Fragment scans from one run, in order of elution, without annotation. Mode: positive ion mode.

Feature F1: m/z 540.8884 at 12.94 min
129.986(13)
132.982(12)
135.003(14)
158.963(46)
193.083(9)
197.978(22)
198.954(14)
200.953(100)
226.952(60)
227.962(12)
228.128(5)
232.095(13)
239.955(11)
242.940(14)
243.946(13)
245.144(11)
251.798(5)
265.966(20)
266.977(10)
268.941(20)
277.136(9)
283.279(11)
294.947(10)
294.971(10)
319.116(16)
319.145(5)
321.182(13)
336.928(15)
339.116(8)
339.153(10)
408.259(11)
495.238(9)
537.602(9)
538.272(7)

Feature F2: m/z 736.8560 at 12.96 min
158.962(14)
189.165(9)
226.953(100)
227.866(5)
227.957(6)
228.958(6)
253.199(7)
294.940(8)
311.009(5)
355.273(7)
362.929(37)
363.938(6)
394.883(7)
429.359(5)
430.916(48)
431.929(14)
432.925(7)
473.925(6)
488.872(5)
498.902(24)
500.899(6)
503.885(5)
514.886(5)
534.281(7)
566.894(19)
567.879(6)
570.989(5)
596.885(6)
597.872(5)
598.827(7)
634.884(32)
636.914(6)
692.849(5)
702.851(16)
703.878(6)
734.568(7)

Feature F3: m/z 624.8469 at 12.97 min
135.000(8)
136.954(7)
158.968(33)
197.925(8)
200.956(29)
216.921(16)
226.951(100)
237.048(10)
237.115(7)
242.933(10)
249.152(7)
265.966(7)
270.982(8)
283.119(7)
286.103(12)
294.947(8)
298.922(8)
336.936(16)
340.360(8)
341.366(8)
354.894(10)
362.925(10)
366.918(10)
369.200(7)
404.928(7)
406.905(7)
408.018(8)
421.903(7)
428.316(7)
430.904(14)
469.922(7)
502.890(7)
554.807(9)
568.504(7)
576.997(7)
623.301(8)

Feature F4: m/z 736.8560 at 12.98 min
158.966(17)
200.950(6)
226.953(100)
227.954(6)
255.271(6)
268.938(6)
294.938(16)
310.904(4)
362.928(36)
366.909(4)
367.157(4)
422.889(6)
430.916(23)
431.917(10)
432.919(5)
446.897(5)
460.982(5)
461.128(6)
465.217(6)
466.911(6)
469.909(5)
470.461(5)
489.942(5)
498.906(5)
499.902(4)
500.897(4)
530.355(5)
532.199(5)
561.857(4)
566.898(25)
567.885(5)
634.882(7)
694.831(5)
702.861(16)
703.160(6)
703.876(7)

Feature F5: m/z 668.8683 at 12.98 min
90.954(8)
158.965(27)
189.119(8)
226.951(100)
227.953(31)
265.973(6)
294.941(17)
311.933(10)
321.317(6)
326.897(10)
362.927(46)
363.069(8)
363.931(8)
364.925(7)
379.912(6)
382.714(8)
394.926(7)
394.986(6)
401.954(8)
404.328(6)
430.914(59)
431.915(16)
432.911(15)
454.319(7)
464.858(6)
464.903(6)
469.926(6)
488.903(7)
498.900(30)
502.738(8)
566.895(27)
567.913(6)
634.891(21)
635.902(8)
641.146(6)
647.516(6)

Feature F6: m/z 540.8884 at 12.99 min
129.981(6)
158.963(12)
160.973(6)
174.952(8)
197.979(10)
200.952(100)
201.947(8)
221.972(6)
226.953(39)
227.956(10)
242.921(8)
265.963(10)
270.981(12)
276.931(8)
310.930(10)
333.958(7)
336.927(41)
337.022(8)
337.974(4)
338.970(8)
362.935(21)
377.948(6)
379.920(8)
404.892(8)
404.925(7)
411.325(5)
430.915(6)
443.906(4)
446.913(8)
447.044(6)
473.176(8)
479.936(6)
497.384(5)
520.565(8)
538.526(9)
538.794(10)

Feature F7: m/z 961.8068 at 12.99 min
150.125(20)
158.964(17)
216.918(16)
226.951(100)
228.960(15)
265.962(58)
284.913(19)
319.202(18)
362.927(45)
401.950(12)
420.875(27)
422.876(13)
430.924(20)
431.922(19)
437.185(14)
486.012(17)
488.912(16)
498.912(24)
552.372(14)
556.868(17)
608.916(13)
616.839(14)
624.879(14)
634.867(29)
661.651(16)
693.863(13)
702.887(14)
703.867(25)
728.833(12)
736.817(14)
758.875(12)
809.875(15)
812.866(14)
823.485(12)
838.850(13)
948.876(13)

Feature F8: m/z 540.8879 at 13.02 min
106.971(16)
128.949(15)
129.986(17)
132.987(14)
134.022(16)
135.003(12)
145.962(16)
158.968(23)
174.952(17)
180.954(20)
197.979(13)
198.999(16)
200.952(100)
201.954(10)
202.955(7)
226.950(88)
227.954(14)
242.925(25)
243.939(8)
250.993(14)
265.958(29)
294.937(12)
301.304(10)
330.975(12)
336.921(14)
338.128(18)
353.232(12)
362.925(10)
404.916(12)
445.165(7)
466.249(13)
502.863(14)
538.397(10)

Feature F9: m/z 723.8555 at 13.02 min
130.989(10)
158.964(24)
200.962(16)
226.954(100)
227.966(15)
265.970(16)
268.970(16)
294.936(10)
311.150(10)
311.933(9)
327.242(9)
353.202(9)
362.927(18)
368.127(10)
404.920(10)
430.917(25)
431.296(9)
431.912(12)
433.166(13)
454.888(10)
469.926(12)
472.895(9)
498.915(16)
499.913(9)
515.876(10)
540.890(26)
540.935(9)
566.896(11)
608.881(11)
634.886(16)
638.858(11)
667.634(11)
676.854(18)
685.435(11)
720.823(11)
721.571(12)

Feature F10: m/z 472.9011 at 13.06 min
135.000(14)
158.966(20)
175.070(3)
200.954(100)
226.953(24)
239.959(9)
242.921(8)
266.970(10)
268.123(8)
283.112(9)
311.157(9)
341.143(11)
347.179(12)
427.250(11)
469.176(7)
469.279(4)
470.328(12)
471.243(8)
471.335(7)

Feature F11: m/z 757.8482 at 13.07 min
129.986(13)
200.948(12)
226.952(100)
242.930(9)
265.965(12)
336.928(23)
353.198(9)
362.929(48)
371.215(10)
404.910(10)
420.887(20)
430.922(49)
432.516(10)
469.939(16)
472.925(17)
488.879(34)
489.867(11)
498.907(11)
529.242(11)
537.898(11)
540.907(15)
556.855(30)
593.506(10)
605.895(9)
608.883(15)
619.536(9)
621.911(12)
624.855(12)
672.853(11)
677.849(11)
691.116(9)
702.843(9)
702.890(10)
744.861(16)
745.834(10)
755.643(9)

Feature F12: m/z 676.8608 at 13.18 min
90.979(7)
131.981(7)
158.965(13)
174.938(12)
200.952(100)
201.958(7)
226.951(79)
242.926(32)
243.924(8)
265.966(9)
268.938(7)
270.975(6)
294.943(20)
303.169(9)
306.894(8)
310.916(10)
336.927(91)
337.935(10)
340.306(6)
362.928(32)
363.935(6)
366.133(6)
378.900(10)
404.916(15)
408.903(7)
430.918(22)
431.917(16)
472.914(7)
498.908(7)
507.117(6)
511.924(9)
514.878(7)
515.194(7)
583.888(6)
609.359(6)
651.859(6)

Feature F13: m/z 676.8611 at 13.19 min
106.954(7)
158.974(29)
200.964(100)
202.967(6)
207.021(6)
226.965(70)
228.978(5)
242.941(25)
243.945(7)
260.910(6)
270.991(5)
294.951(6)
306.909(11)
308.908(5)
310.966(7)
336.950(48)
337.948(13)
338.950(5)
362.951(15)
378.307(5)
378.935(14)
393.333(5)
404.940(17)
405.008(8)
430.944(16)
432.934(7)
446.864(5)
446.909(5)
446.937(9)
472.937(9)
474.928(5)
479.786(6)
514.909(5)
570.879(6)
582.900(5)
617.251(5)

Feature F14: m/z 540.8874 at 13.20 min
90.987(4)
106.955(8)
158.973(22)
160.974(5)
168.029(6)
174.958(4)
200.963(100)
200.995(7)
201.127(4)
201.970(5)
202.006(5)
202.974(4)
226.965(38)
242.938(13)
244.943(5)
254.120(4)
256.933(5)
260.897(4)
262.936(4)
268.957(4)
281.113(4)
288.952(6)
294.947(4)
306.914(5)
309.233(4)
310.926(5)
310.950(9)
313.028(4)
336.940(6)
339.162(3)
363.948(5)
378.941(4)
404.920(4)
473.260(5)
475.354(4)
539.292(4)

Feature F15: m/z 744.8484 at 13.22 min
158.990(26)
200.990(24)
220.233(14)
226.991(82)
242.967(19)
243.968(16)
244.957(18)
295.988(15)
336.984(36)
347.048(14)
356.966(20)
362.992(31)
378.976(21)
404.985(23)
405.036(14)
430.987(69)
431.982(15)
440.941(14)
446.965(32)
472.985(100)
477.003(15)
499.008(33)
514.967(18)
540.986(69)
541.986(16)
548.406(17)
567.012(15)
576.990(18)
582.965(21)
608.979(30)
636.965(16)
650.997(14)
651.975(15)
677.993(14)
702.986(15)
720.948(17)

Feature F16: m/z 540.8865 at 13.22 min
130.012(5)
135.020(6)
158.990(18)
159.020(6)
174.977(4)
200.986(100)
203.000(4)
226.991(34)
227.996(6)
228.996(5)
242.970(11)
246.996(6)
262.957(5)
269.130(8)
288.980(8)
304.962(7)
306.951(6)
310.921(6)
310.980(4)
336.989(6)
348.916(7)
372.974(7)
376.986(5)
378.969(9)
379.983(5)
382.984(4)
407.362(5)
426.244(5)
446.967(6)
449.904(5)
468.952(5)
469.961(5)
502.916(5)
509.341(4)
520.451(5)
538.380(7)

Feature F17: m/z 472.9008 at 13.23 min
106.968(24)
134.007(14)
158.992(28)
159.209(10)
174.978(15)
178.979(12)
179.096(18)
198.968(10)
200.984(100)
220.963(12)
226.991(29)
242.970(28)
248.760(19)
249.200(7)
250.966(12)
266.969(9)
288.980(11)
292.955(9)
295.896(5)
310.961(13)
335.915(16)
342.123(10)
343.365(11)
356.962(14)
363.221(12)
372.958(7)
380.305(9)
382.992(10)
390.004(16)
392.875(12)
426.441(14)
471.334(10)

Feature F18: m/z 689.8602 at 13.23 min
90.992(15)
158.989(20)
197.113(18)
200.984(20)
226.990(100)
272.993(15)
288.972(15)
322.921(33)
330.965(16)
336.974(27)
362.990(27)
381.362(14)
395.202(18)
397.953(14)
398.969(15)
416.933(19)
420.971(17)
424.969(15)
430.987(21)
432.993(14)
441.956(16)
453.000(14)
470.000(19)
473.012(20)
475.010(16)
486.960(40)
487.958(15)
498.994(22)
540.966(14)
542.985(15)
554.942(41)
555.950(14)
556.953(14)
567.003(19)
608.979(27)
612.998(14)

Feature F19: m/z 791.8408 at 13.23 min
106.964(21)
158.990(30)
174.962(18)
226.991(100)
242.964(15)
288.963(20)
294.978(22)
336.990(17)
362.985(23)
399.001(15)
424.975(17)
428.940(13)
430.986(57)
438.949(16)
448.959(18)
449.968(16)
453.992(18)
460.944(31)
466.954(13)
472.993(34)
521.919(24)
534.950(18)
560.974(18)
566.979(19)
586.936(15)
586.981(15)
592.902(19)
593.280(15)
608.976(19)
628.948(24)
634.998(23)
639.907(17)
656.947(13)
739.124(13)
739.947(15)
789.573(15)

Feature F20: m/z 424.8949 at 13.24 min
107.087(4)
135.017(9)
158.984(11)
159.988(19)
174.976(8)
188.939(17)
198.967(12)
206.948(15)
214.938(13)
215.943(11)
220.957(100)
221.959(13)
222.956(15)
223.254(4)
226.969(9)
227.812(10)
231.068(14)
232.954(15)
238.967(9)
250.963(11)
271.925(11)
274.956(11)
288.952(12)
289.165(9)
289.900(4)
289.953(13)
299.139(10)
304.947(10)
309.254(7)
316.878(13)
321.844(4)
339.248(11)
351.211(9)
361.861(10)

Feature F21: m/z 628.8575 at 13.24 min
158.980(10)
159.988(5)
200.972(6)
218.945(5)
220.957(33)
226.976(32)
227.974(8)
242.947(7)
262.939(6)
288.904(5)
288.952(100)
289.053(5)
289.958(17)
290.317(7)
290.955(5)
291.685(5)
292.951(6)
293.138(5)
294.961(5)
300.949(5)
336.982(8)
350.931(6)
352.927(6)
356.953(13)
357.966(5)
384.950(5)
414.920(8)
415.086(6)
422.930(7)
424.945(15)
426.925(7)
427.044(5)
451.880(8)
486.914(13)
492.935(5)
592.928(8)

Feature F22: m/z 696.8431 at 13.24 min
106.959(5)
140.157(4)
158.982(20)
220.958(19)
226.977(21)
242.944(4)
246.968(4)
288.953(100)
289.955(7)
290.947(4)
339.970(4)
356.948(21)
357.183(4)
357.206(4)
362.976(4)
368.941(5)
407.936(4)
418.926(11)
420.971(4)
423.212(5)
424.948(15)
426.959(5)
430.951(4)
445.140(5)
449.961(4)
460.920(4)
462.913(4)
466.939(4)
470.917(5)
486.922(6)
488.937(4)
492.940(9)
508.910(5)
560.938(5)
584.935(4)
660.385(4)

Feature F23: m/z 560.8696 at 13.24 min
90.987(8)
91.989(8)
158.980(27)
172.107(6)
200.971(9)
219.116(6)
220.956(96)
221.961(8)
226.974(26)
262.963(8)
268.953(6)
280.939(7)
284.950(5)
285.938(10)
288.952(100)
289.956(10)
290.961(6)
292.948(7)
304.926(5)
309.986(6)
311.903(7)
326.934(6)
330.955(6)
336.942(6)
336.968(5)
347.108(5)
350.947(6)
362.967(6)
376.943(6)
400.940(6)
418.935(6)
422.905(7)
424.944(13)
439.060(6)
507.336(6)
538.883(6)

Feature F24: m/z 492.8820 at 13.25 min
90.989(13)
158.983(24)
159.986(5)
203.927(7)
214.938(7)
220.958(100)
221.964(12)
222.963(6)
226.979(13)
227.981(10)
230.956(7)
232.948(7)
238.968(8)
243.947(6)
263.152(7)
278.938(7)
282.941(7)
288.953(96)
289.956(18)
290.952(7)
292.946(9)
300.938(13)
315.880(6)
318.816(7)
328.916(7)
330.944(6)
350.901(6)
350.932(14)
351.938(7)
352.955(6)
354.935(7)
356.944(6)
378.936(7)
394.913(7)
453.201(6)
491.352(7)

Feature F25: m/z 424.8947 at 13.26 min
90.974(13)
123.113(8)
152.894(12)
158.924(12)
158.962(13)
163.939(10)
181.087(10)
188.910(7)
214.917(8)
215.022(5)
220.936(100)
221.939(13)
223.923(14)
224.924(12)
224.966(13)
226.950(9)
232.928(14)
239.046(12)
255.928(11)
262.919(9)
276.942(11)
282.906(9)
283.898(9)
288.914(30)
288.938(14)
292.901(9)
300.922(13)
304.906(13)
310.878(6)
331.212(9)
336.886(10)
344.708(12)
349.194(11)
349.793(4)
390.326(8)
398.917(10)

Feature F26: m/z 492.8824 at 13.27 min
140.144(10)
140.956(10)
158.963(10)
174.943(11)
176.941(12)
188.915(9)
189.844(13)
204.229(11)
206.928(8)
206.954(12)
215.919(11)
220.935(100)
226.950(17)
238.947(11)
254.898(9)
262.916(11)
274.919(10)
278.903(10)
282.909(11)
288.921(81)
289.908(9)
289.932(19)
294.935(10)
304.896(10)
312.877(9)
324.900(9)
337.197(8)
350.891(13)
352.863(9)
352.915(11)
381.090(9)
394.865(10)
418.875(9)
460.792(8)
462.857(9)
491.288(9)

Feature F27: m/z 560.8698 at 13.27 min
107.969(7)
158.965(30)
161.184(4)
168.933(6)
194.942(4)
214.911(7)
220.933(72)
221.941(6)
224.916(5)
226.951(8)
228.966(6)
231.024(4)
272.917(5)
278.910(5)
288.921(100)
289.918(5)
294.867(7)
300.916(8)
304.902(9)
310.899(7)
350.884(7)
355.181(6)
356.905(5)
364.905(5)
395.478(8)
406.854(6)
410.850(4)
418.877(6)
418.913(5)
434.847(7)
459.844(6)
468.850(7)
486.871(6)
508.822(6)
512.803(6)
532.889(6)

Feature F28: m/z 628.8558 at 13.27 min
106.956(5)
158.963(11)
220.934(15)
221.941(6)
222.935(6)
226.954(21)
288.921(100)
289.922(13)
290.922(5)
291.914(5)
294.942(9)
306.935(5)
311.921(5)
346.884(5)
354.891(6)
355.068(5)
356.901(15)
356.910(5)
358.165(5)
378.879(6)
391.136(6)
394.885(7)
418.891(9)
420.886(6)
422.841(6)
422.939(8)
444.856(5)
458.853(5)
460.886(6)
486.871(5)
490.838(5)
512.862(7)
522.730(6)
533.110(5)
554.907(5)
626.412(7)

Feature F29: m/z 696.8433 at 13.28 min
106.946(10)
158.962(17)
220.932(19)
226.950(10)
234.931(9)
288.920(100)
289.926(8)
291.908(10)
300.905(10)
300.957(10)
304.916(12)
336.934(12)
348.893(10)
356.908(10)
362.919(9)
366.869(11)
382.848(10)
398.917(8)
409.874(8)
422.878(8)
424.890(34)
425.903(8)
430.900(7)
444.872(10)
462.849(9)
468.867(8)
472.849(10)
486.869(8)
487.902(10)
492.886(8)
498.878(8)
522.862(8)
558.867(9)
564.815(7)
566.870(7)
594.836(10)

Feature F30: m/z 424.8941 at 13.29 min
130.085(16)
158.933(15)
169.928(17)
188.916(13)
195.001(10)
198.936(17)
214.914(55)
220.935(100)
225.229(7)
230.882(16)
232.925(56)
236.915(19)
240.948(19)
250.942(27)
268.950(14)
283.838(16)
288.915(37)
293.901(14)
300.909(12)
310.885(12)
324.890(11)
333.883(22)
336.894(11)
367.182(13)
370.178(13)
385.196(13)

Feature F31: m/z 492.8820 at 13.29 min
107.967(12)
158.968(11)
194.934(14)
198.942(12)
206.925(12)
214.918(14)
218.900(19)
220.934(100)
221.937(10)
221.973(10)
222.938(9)
226.944(14)
232.931(18)
233.144(9)
242.908(15)
262.929(9)
288.924(59)
289.926(10)
318.220(13)
318.834(11)
323.925(12)
329.111(13)
350.903(9)
362.886(12)
373.867(9)
380.900(22)
389.293(10)
395.201(10)
418.881(11)
427.137(10)
434.855(14)
458.863(13)
466.844(9)
477.831(10)
490.301(12)
491.280(12)

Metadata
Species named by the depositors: Scleractinia
Instrument: maXis
Preparation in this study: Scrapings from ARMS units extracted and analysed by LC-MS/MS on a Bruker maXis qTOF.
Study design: Scrapings from autonomous reef monitoring structures (ARMS) deployed around Papua New Guinea along a known pH gradient were profiled by LC-MS. The study aims to relate the metabolomes of the reef communities to the pH gradient.
Run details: setting: coral reef with pH gradient, Papua New Guinea; material: ARMS unit scrapings; method: maXis qTOF LC-MS
Project: Papua New Guinea pH gradient ARMS
